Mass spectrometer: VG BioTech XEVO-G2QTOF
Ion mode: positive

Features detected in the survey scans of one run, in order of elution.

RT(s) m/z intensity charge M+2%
736 335.199 4.3e2 - -
737 234.963 4.6e2 - -
737 367.186 3.9e2 - -
737 354.413 4.5e2 - -
737 225.167 7.2e2 - -
737 146.981 5.3e2 - -
738 349.181 4.6e2 - -
738 236.962 4.7e2 - -
739 354.411 4.7e2 - -
739 335.199 5.0e2 - -
739 184.133 4.1e2 - -
740 289.142 6.4e2 - -
740 236.960 3.9e2 - -
740 225.172 5.0e2 - -
741 146.981 5.3e2 - -
741 236.963 4.4e2 - -
741 207.157 4.1e2 - -
741 354.406 4.2e2 - -
741 171.149 5.6e2 - -
742 225.167 5.5e2 - -
743 153.139 6.0e2 - -
743 124.086 5.1e2 - -
743 226.180 4.5e2 - -
743 143.127 3.8e2 - -
743 158.117 4.5e2 - -
743 112.087 3.9e2 - -
743 240.160 4.3e2 - -
744 254.153 4.0e2 - -
744 225.170 4.3e2 - -
744 234.965 6.1e2 - -
745 354.411 4.1e2 - -
745 153.134 3.9e2 - -
746 234.965 5.5e2 - -
746 234.960 4.5e2 - -
746 236.961 4.7e2 - -
746 153.138 5.6e2 - -
746 245.115 1.0e3 - -
746 354.406 4.9e2 - -
747 128.103 4.6e2 - -
748 234.964 4.4e2 - -
749 289.143 5.4e2 - -
749 557.096 1.1e3 1 47
749 558.102 7.1e2 - -
749 354.401 4.4e2 - -
749 236.961 4.0e2 - -
750 354.407 4.2e2 - -
750 558.103 5.2e2 - -
750 236.964 4.3e2 - -
750 234.967 3.8e2 - -
751 536.166 6.7e2 - -
751 289.139 6.1e2 - -
751 365.174 4.1e2 - -
751 558.092 5.2e2 - -
752 171.148 4.2e2 - -
752 289.138 4.7e2 - -
752 104.108 4.7e2 - -
752 917.695 4.3e2 - -
752 559.095 4.7e2 - -
752 354.411 5.3e2 - -
752 226.180 5.1e2 - -
752 351.193 4.3e2 - -
753 236.962 4.9e2 - -
753 289.143 5.5e2 1 -
754 354.406 4.4e2 - -
754 236.963 6.2e2 - -
754 289.140 5.6e2 - -
754 153.138 9.3e2 - -
754 557.086 4.7e2 - -
754 367.185 4.3e2 - -
755 240.159 4.8e2 - -
755 234.963 5.4e2 - -
755 236.959 4.3e2 - -
756 226.178 8.3e2 - -
756 171.149 5.1e2 - -
756 200.166 4.4e2 - -
756 182.191 4.1e2 - -
756 289.140 5.6e2 - -
756 225.168 7.8e2 - -
756 130.158 7.5e2 1 -
756 254.156 6.5e2 - -
756 236.142 4.7e2 - -
756 112.086 8.8e2 - -
757 104.106 7.9e2 1 -
757 182.189 4.2e2 - -
757 245.113 9.2e2 - -
757 289.142 5.4e2 - -
757 349.179 4.2e2 - -
758 184.132 5.2e2 - -
758 104.107 1.1e3 - -
758 171.151 4.4e2 - -
758 254.153 4.2e2 - -
758 234.960 4.9e2 - -
759 236.961 5.9e2 - -
759 289.137 4.4e2 - -
760 226.179 4.5e2 - -
760 158.115 4.5e2 1 -
760 184.133 6.0e2 - -
760 254.156 3.8e2 - -
761 236.964 4.7e2 - -
761 234.963 5.3e2 - -
762 289.140 6.3e2 - -
763 236.961 5.3e2 - -
763 225.168 5.2e2 - -
764 245.115 9.0e2 - -
764 289.142 4.4e2 - -
765 124.086 6.5e2 - -
765 236.963 5.3e2 - -
765 289.135 4.6e2 - -
766 124.086 6.2e2 - -
766 335.194 4.0e2 - -
766 158.118 9.6e2 - -
766 265.154 7.0e2 - -
766 183.976 6.6e2 - -
766 438.046 4.5e2 - -
766 433.141 1.1e3 1 -
766 409.183 8.5e2 - -
766 200.129 7.1e2 - -
766 113.102 6.7e2 - -
766 484.138 6.6e2 - -
766 182.022 6.1e2 - -
766 125.972 5.5e2 - -
766 132.531 5.5e2 - -
766 321.130 5.0e2 - -
766 425.156 4.9e2 - -
766 453.208 4.7e2 - -
766 203.563 4.6e2 - -
766 341.902 4.4e2 - -
766 497.237 3.8e2 - -
767 224.992 9.5e2 - -
767 138.055 7.5e2 - -
767 142.086 6.8e2 - -
767 433.156 6.3e2 - -
767 118.086 6.3e2 - -
767 99.512 6.1e2 - -
767 365.157 5.7e2 - -
767 190.978 5.7e2 - -
767 353.084 5.1e2 - -
767 176.009 4.3e2 - -
767 221.992 4.0e2 - -
767 514.153 4.0e2 - -
767 224.990 9.4e2 - -
767 250.127 8.2e2 - -
767 302.893 5.3e2 - -
767 136.062 4.8e2 - -
767 127.038 8.8e2 - -
767 343.923 6.3e2 - -
767 178.990 1.1e3 - -
767 313.905 9.4e2 - -
767 447.046 6.2e2 - -
767 147.076 4.3e2 - -
767 220.538 8.2e2 - -
767 250.131 6.8e2 - -
767 200.025 6.5e2 - -
767 648.213 6.5e2 - -
767 282.994 6.0e2 - -
767 382.925 5.8e2 - -
767 225.197 5.7e2 - -
767 145.049 5.5e2 - -
767 399.043 4.3e2 - -
767 445.058 4.0e2 1 -
767 148.060 1.0e3 - -
767 163.038 9.6e2 1 -
767 137.963 6.5e2 - -
767 158.079 4.8e2 - -
767 275.993 4.1e2 - -
767 180.004 3.9e2 - -
767 302.899 1.1e3 - -
767 110.008 6.4e2 - -
767 160.025 6.2e2 - -
767 304.896 4.4e2 - -
768 293.885 9.0e2 - -
768 174.956 7.1e2 - -
768 91.009 6.5e2 - -
768 153.959 6.1e2 - -
768 152.036 5.3e2 - -
768 291.890 1.2e3 - -
768 181.988 1.1e3 - -
768 125.969 5.2e2 - -
768 99.968 4.6e2 - -
768 256.913 4.4e2 - -
768 113.518 4.1e2 - -
768 154.966 7.8e2 - -
768 132.531 6.9e2 - -
768 144.987 5.4e2 - -
768 190.978 5.3e2 - -
768 92.503 4.2e2 - -
768 334.915 3.9e2 - -
768 89.506 5.3e2 - -
768 176.953 5.0e2 - -
768 231.973 4.5e2 - -
768 138.978 4.2e2 - -
768 141.958 7.7e2 - -
768 91.006 7.4e2 - -
768 143.981 7.0e2 - -
768 109.521 6.3e2 - -
768 180.006 6.0e2 - -
768 167.013 5.8e2 - -
768 117.959 5.2e2 - -
768 89.007 4.2e2 - -
768 226.014 4.2e2 - -
